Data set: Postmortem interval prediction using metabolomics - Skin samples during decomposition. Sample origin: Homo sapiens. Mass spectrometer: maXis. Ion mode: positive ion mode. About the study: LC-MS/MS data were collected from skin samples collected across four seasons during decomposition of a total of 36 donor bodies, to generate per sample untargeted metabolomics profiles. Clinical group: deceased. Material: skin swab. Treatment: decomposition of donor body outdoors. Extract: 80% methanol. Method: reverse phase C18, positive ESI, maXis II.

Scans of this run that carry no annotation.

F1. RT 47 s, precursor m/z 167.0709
104.9772,0.02
109.0507,0.07
125.9672,0.08
125.9898,0.18
150.0525,0.04
162.0021,0.10
167.0702,1.00

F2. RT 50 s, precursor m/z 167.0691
116.0005,0.14
123.0774,0.12
124.0842,0.09
143.9934,0.24
162.0121,0.17
167.0698,1.00

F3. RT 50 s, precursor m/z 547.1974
105.0267,0.03
217.1119,0.02
233.0844,0.12
234.0864,0.05
253.0838,0.03
257.0176,0.02
261.0835,0.02
337.0134,0.04
337.1056,1.00
338.0193,0.02
338.1060,0.26
339.0466,0.03
339.0923,0.03
386.9861,0.03
527.0048,0.03

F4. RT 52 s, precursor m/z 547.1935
233.0746,0.12
234.0831,0.05
261.1064,0.02
303.1014,0.03
330.2094,0.03
336.9670,0.02
337.0184,0.06
337.1039,1.00
338.1092,0.30
339.0414,0.03
339.1060,0.03
389.0961,0.03
411.0694,0.03
458.9159,0.02
490.9719,0.02
507.0826,0.02

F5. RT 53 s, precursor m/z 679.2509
205.0349,0.03
244.1103,0.03
337.1067,0.56
338.0649,0.02
338.1128,0.12
358.2114,0.02
364.9960,0.02
365.1330,1.00
366.1372,0.32
367.0341,0.02
367.1447,0.03
398.9560,0.02

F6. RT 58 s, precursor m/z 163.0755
100.0886,0.12
105.0309,0.27
136.9605,0.10
145.0769,0.08
163.0779,1.00

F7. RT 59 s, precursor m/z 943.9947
160.8459,0.03
205.0509,0.16
324.1088,0.04
411.2615,0.07
411.3384,0.14
426.3311,0.05
441.0895,0.08
458.8942,0.05
480.4314,0.14
486.1901,0.07
487.1350,0.07
624.9387,0.08
943.9840,1.00

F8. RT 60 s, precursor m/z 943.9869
199.0931,0.92
275.9534,0.84
310.1906,0.26
324.1238,0.55
402.9027,0.47
453.9406,0.62
507.8589,0.82
577.0345,0.48
600.9896,0.68
617.2550,0.60
681.6578,0.92
706.9283,1.00
752.2230,0.36
791.1487,0.18
872.5707,0.25
876.6913,0.52
901.9849,0.26
920.6099,0.48
925.0547,0.32

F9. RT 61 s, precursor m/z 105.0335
104.1061,0.10
105.0092,0.11
105.0333,1.00

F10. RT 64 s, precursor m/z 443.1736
160.9812,0.14
204.9738,0.11
232.9832,0.13
233.0309,0.21
233.0808,1.00
234.0871,0.29
235.0462,0.09
242.1597,0.13
259.0561,0.13
261.1024,0.08
265.0174,0.12
271.8648,0.15
275.8182,0.06
277.0391,0.14
289.0248,0.10
311.0603,0.06
333.0222,0.08
339.2236,0.10
349.1635,0.09
368.1864,0.15
420.1572,0.10
423.1083,0.09
424.1615,0.03
428.1557,0.09

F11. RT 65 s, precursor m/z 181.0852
97.0719,0.18
111.0419,0.25
137.1049,0.15
141.9443,0.25
148.9687,0.19
154.0902,0.20
159.9381,0.15
162.0455,0.17
163.1461,0.21
164.0774,0.24
175.9681,0.23
181.0836,1.00

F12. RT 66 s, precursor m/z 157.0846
95.0885,0.16
97.0573,0.16
111.1164,0.03
138.1121,0.02
139.0962,0.11
157.0838,1.00

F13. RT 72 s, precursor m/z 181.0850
95.0496,0.05
105.0550,0.16
159.9640,0.14
163.0695,0.07
164.0797,0.22
170.9469,0.17
177.9476,0.30
177.9839,0.21
181.0832,1.00

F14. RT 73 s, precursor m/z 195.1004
131.9672,0.19
195.1003,1.00

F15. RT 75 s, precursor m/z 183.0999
90.9449,0.12
95.0542,0.12
97.9744,0.13
113.9580,0.14
125.0582,0.12
159.9196,0.06
159.9706,0.22
165.0934,0.12
177.9852,0.18
181.1183,0.17
183.0963,1.00

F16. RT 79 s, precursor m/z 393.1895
149.0257,0.06
183.0977,0.27
183.9348,0.03
192.1785,0.04
208.0634,0.07
211.0614,0.06
222.9562,0.04
223.1407,0.05
232.9929,0.07
233.0809,1.00
234.0811,0.06
234.2908,0.03
261.1076,0.06
263.0851,0.04
285.3493,0.05
327.1612,0.06
330.1948,0.10
347.1820,0.08
372.1230,0.06
385.1019,0.06

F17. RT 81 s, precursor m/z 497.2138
129.9339,0.04
143.0861,0.03
143.1021,0.03
181.0546,0.04
183.0753,0.03
233.0723,0.05
261.0171,0.05
261.1091,0.06
312.1913,0.02
337.0027,0.03
337.0616,0.22
337.1089,1.00
338.1075,0.16
339.0938,0.02
341.1423,0.02
355.1815,0.03
365.1157,0.02
368.9302,0.02
383.1192,0.02
427.1009,0.03
454.1522,0.03
455.2850,0.04

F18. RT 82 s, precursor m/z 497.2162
104.1007,0.02
143.1059,0.03
152.8998,0.02
183.0965,0.03
219.2010,0.03
335.2051,0.03
336.9980,0.03
337.0527,0.13
337.1042,1.00
337.1938,0.02
338.0970,0.17
338.1068,0.17
339.0563,0.03
339.0989,0.02
354.1017,0.02
446.1227,0.02
471.3197,0.02

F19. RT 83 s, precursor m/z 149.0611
105.0359,0.16
105.0616,0.09
105.8583,0.07
106.0349,0.08
116.9709,0.07
149.0599,1.00

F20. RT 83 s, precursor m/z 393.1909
148.9633,0.09
167.0361,0.08
168.0437,0.07
172.0460,0.15
181.0564,0.06
183.1032,0.28
195.1111,0.11
199.0733,0.08
201.0720,0.08
231.0921,0.07
233.0441,0.27
233.0767,1.00
234.0818,0.18
239.0045,0.07
245.2368,0.10
271.0360,0.05
279.1431,0.08
340.0403,0.05
345.1936,0.09
348.2063,0.06
365.1922,0.06
371.0966,0.08
374.2176,0.09
378.2862,0.03
391.1385,0.09

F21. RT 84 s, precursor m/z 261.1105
107.0853,0.05
107.9785,0.07
143.1162,0.07
165.1390,0.07
180.0976,0.09
201.0297,0.06
221.1536,0.06
222.1673,0.05
227.1218,0.06
241.2721,0.02
243.0353,0.17
245.0752,0.09
261.1084,1.00

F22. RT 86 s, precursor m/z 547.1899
163.0789,0.04
191.9959,0.03
206.9914,0.05
233.0442,0.08
233.0797,0.17
235.0696,0.06
248.9109,0.03
284.0311,0.04
291.0250,0.04
296.1384,0.05
306.2508,0.03
309.7019,0.03
331.0647,0.04
336.9947,0.03
337.0284,0.08
337.1014,1.00
337.8341,0.02
338.0062,0.04
338.1120,0.19
339.1057,0.07
365.1329,0.08
385.1696,0.04
389.0853,0.03
389.1918,0.03
403.1254,0.04
407.0462,0.04
429.1054,0.03
485.3392,0.04

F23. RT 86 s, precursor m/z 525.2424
183.1032,0.06
207.0795,0.07
229.9243,0.04
266.0222,0.07
314.0542,0.04
316.2358,0.03
325.2059,0.04
333.1555,0.03
337.1063,0.11
339.1353,0.05
349.2961,0.02
365.0111,0.06
365.0754,0.06
365.1337,1.00
365.3073,0.03
366.1345,0.36
366.2050,0.04
366.8795,0.05
367.1007,0.04
367.1407,0.08
369.1467,0.04
403.0889,0.05
403.1778,0.05
405.1350,0.06
467.3020,0.04
523.1386,0.05
523.3012,0.05

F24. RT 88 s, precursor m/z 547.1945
154.1968,0.04
233.0815,0.31
234.0736,0.04
235.1353,0.04
248.0655,0.05
271.0006,0.06
311.0419,0.04
334.8790,0.06
336.8934,0.05
337.1051,1.00
337.9964,0.05
338.0740,0.07
338.1085,0.19
339.0792,0.02
339.1204,0.07
365.1075,0.05
543.9925,0.03

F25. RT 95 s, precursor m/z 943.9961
255.0569,0.17
455.0212,0.18
551.7160,0.19
571.9702,0.17
586.7146,0.12
677.9830,0.20
692.7990,0.16
785.0029,0.13
788.9679,0.16
809.9877,0.04
944.0084,1.00

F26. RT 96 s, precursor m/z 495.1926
151.0621,0.05
178.0649,0.04
203.0488,0.04
214.0567,0.06
229.0857,0.05
233.0767,0.04
247.0215,0.04
267.1565,0.03
283.0153,0.03
283.1585,0.03
286.0658,0.03
309.0750,0.03
310.1679,0.04
325.0074,0.05
335.1696,0.03
337.0146,0.06
337.0555,0.16
337.1050,1.00
337.1577,0.03
338.0989,0.14
355.1973,0.07
367.1289,0.03
397.0614,0.05
451.3157,0.05
469.1919,0.04
471.3132,0.04
492.9871,0.04
493.3159,0.03

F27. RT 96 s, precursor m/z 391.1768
76.0732,0.11
137.0340,0.17
149.0186,0.13
181.0935,0.10
213.0498,0.09
232.8529,0.05
232.8813,0.05
233.0718,1.00
233.1555,0.05
233.2260,0.04
233.7505,0.05
234.0909,0.35
235.0410,0.11
237.0679,0.14
251.0479,0.10
303.0589,0.19
320.2502,0.10
369.1243,0.07
389.1095,0.09

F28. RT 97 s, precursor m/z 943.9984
209.0682,0.08
217.0759,0.12
319.3932,0.05
372.0812,0.10
453.8897,0.09
541.2230,0.10
585.0219,0.14
678.9561,0.08
701.2238,0.06
744.8734,0.11
791.0115,0.07
887.9984,0.09
900.8132,0.10
901.9904,0.10
941.3618,0.05
943.9990,1.00

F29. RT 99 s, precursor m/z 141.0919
79.0565,0.12
95.0854,0.04
97.0520,0.17
113.0945,0.11
123.0826,0.15
125.1009,0.11
125.9018,0.10
131.9788,0.12
141.0933,1.00

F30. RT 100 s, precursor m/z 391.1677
149.0174,0.11
149.0574,0.10
172.0147,0.12
177.0466,0.06
181.0840,0.18
183.0891,0.10
203.0298,0.08
233.0368,0.18
233.0780,1.00
239.1070,0.10
303.0596,0.12
303.0903,0.09
321.1725,0.04
327.1729,0.13
334.9625,0.09
347.3220,0.06
352.1827,0.13
370.1237,0.12
387.1806,0.07
389.1341,0.08

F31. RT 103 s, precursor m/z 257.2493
90.9680,0.12
95.0837,0.11
121.0295,0.12
149.0628,0.19
163.0520,0.12
163.0798,0.20
180.0539,0.09
185.0893,0.10
201.1883,0.19
213.0667,0.03
229.0360,0.14
239.1199,0.11
239.1505,0.62
241.1546,0.13
242.1670,0.14
247.0009,0.15
257.2486,1.00

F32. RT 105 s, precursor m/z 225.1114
141.9614,0.09
179.0061,0.11
180.1411,0.20
213.9726,0.11
225.1115,1.00

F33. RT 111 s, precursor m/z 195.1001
163.0424,0.14
179.0622,0.05
195.1017,1.00

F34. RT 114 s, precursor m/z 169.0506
136.9776,0.06
141.0489,0.18
169.0467,1.00

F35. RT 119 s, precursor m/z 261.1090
117.0776,0.30
153.0894,1.00
157.1268,0.98
221.1230,0.79

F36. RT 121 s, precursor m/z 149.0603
105.0273,0.06
149.0614,1.00

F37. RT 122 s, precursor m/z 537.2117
139.0378,0.04
143.1087,0.05
163.0173,0.04
193.0945,0.03
199.0622,0.05
225.1093,0.05
237.0498,0.03
245.0418,0.04
268.1584,0.04
271.0637,0.05
275.0735,0.04
279.1551,0.05
303.0848,0.12
304.0869,0.06
323.0152,0.04
325.2042,0.04
336.2188,0.03
336.9810,0.05
337.0141,0.03
337.1068,1.00
338.0612,0.06
338.1084,0.21
339.0905,0.05
339.1280,0.09
347.0286,0.04
374.1496,0.04
534.0943,0.05
535.2850,0.03

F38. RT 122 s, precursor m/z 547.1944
139.0428,0.03
233.0809,0.16
234.0372,0.02
245.0350,0.03
263.0955,0.03
265.0332,0.02
276.0411,0.02
287.0136,0.02
291.0973,0.02
296.0081,0.02
300.9323,0.02
321.9406,0.02
336.9779,0.02
337.1037,1.00
338.1062,0.15
339.1072,0.03
387.0515,0.02
387.1597,0.02
439.0946,0.03
472.0548,0.02
531.1534,0.02

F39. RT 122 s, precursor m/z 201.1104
99.0444,0.21
137.0939,0.19
160.0657,0.14
165.0423,0.24
165.0892,0.15
169.0134,0.13
183.0857,0.19
183.1079,0.19
185.0835,0.19
201.1095,1.00

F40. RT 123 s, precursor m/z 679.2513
220.8967,0.02
248.0439,0.02
261.1058,0.02
337.0303,0.04
337.1061,0.56
338.0683,0.03
338.1115,0.08
339.1133,0.04
365.0388,0.06
365.1331,1.00
366.0185,0.02
366.1386,0.23
367.1402,0.05
401.1478,0.02
467.1635,0.02
476.1019,0.02

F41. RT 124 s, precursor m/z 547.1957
210.1992,0.04
221.0459,0.02
232.8736,0.03
233.0848,0.13
235.0908,0.03
235.1290,0.02
238.9978,0.02
260.9803,0.03
261.1673,0.03
318.1992,0.04
329.2062,0.03
333.2598,0.02
334.1025,0.04
337.0997,1.00
338.1158,0.29
339.0293,0.03
340.0477,0.04
353.1933,0.03
365.1452,0.05
387.0923,0.03
389.1909,0.04
397.0734,0.04
401.1164,0.02
408.0688,0.03
414.1388,0.04
451.1450,0.03
499.3369,0.03
513.0608,0.03

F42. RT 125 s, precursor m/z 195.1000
97.9966,0.13
119.0905,0.08
144.0789,0.09
168.9983,0.04
195.0969,1.00

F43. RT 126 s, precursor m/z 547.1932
153.0903,0.03
163.0748,0.03
199.0141,0.03
223.0930,0.03
233.0803,0.12
235.0726,0.03
243.0005,0.03
247.0317,0.03
253.0686,0.03
261.0985,0.03
264.1018,0.02
265.0259,0.03
285.1725,0.03
297.0281,0.03
307.0802,0.03
337.0083,0.04
337.1065,1.00
338.1106,0.22
338.9843,0.03
339.0904,0.06
339.1133,0.05
366.1433,0.04
371.1104,0.04
383.0928,0.03
390.1778,0.03
393.0750,0.03
399.0657,0.04
440.0540,0.03

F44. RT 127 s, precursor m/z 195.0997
107.0788,0.28
137.1056,0.27
149.1469,0.28
178.1122,0.40
195.0982,1.00

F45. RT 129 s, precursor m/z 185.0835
82.8844,0.03
101.0655,0.12
125.0618,0.13
131.0880,0.07
153.0613,0.38
154.0540,0.15
157.8405,0.06
166.0453,0.09
166.0829,0.12
167.1028,0.07
170.0419,0.11
179.9602,0.08
185.0848,1.00

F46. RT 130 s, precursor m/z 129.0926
83.0882,0.12
111.0600,0.15
111.0808,0.86
112.9970,0.12
129.0931,1.00

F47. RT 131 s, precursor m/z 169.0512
83.0328,0.16
93.0341,0.13
126.0257,0.25
141.0613,0.28
141.1314,0.11
169.0531,1.00

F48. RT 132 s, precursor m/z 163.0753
105.0413,0.36
120.0824,0.12
163.0716,1.00

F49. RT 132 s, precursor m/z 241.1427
99.0473,0.15
105.0385,0.15
125.0969,0.05
163.0790,0.39
166.0485,0.11
166.0928,0.15
168.0318,0.16
185.0672,0.24
200.2106,0.16
201.1851,0.18
205.0880,0.22
217.0568,0.12
225.1380,0.11
227.0531,0.20
227.0787,0.25
231.0566,0.11
241.1440,1.00

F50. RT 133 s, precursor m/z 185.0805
121.0399,0.22
153.0470,0.19
153.1170,0.04
167.0292,0.19
167.1072,0.23
169.1109,0.24
185.0843,1.00

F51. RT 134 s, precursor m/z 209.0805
93.0719,0.05
105.0318,0.18
121.0585,0.02
149.0626,0.18
166.0601,0.04
178.0583,0.05
179.0371,0.06
181.0907,0.07
193.0481,0.07
193.1457,0.11
195.0582,0.07
209.0767,1.00
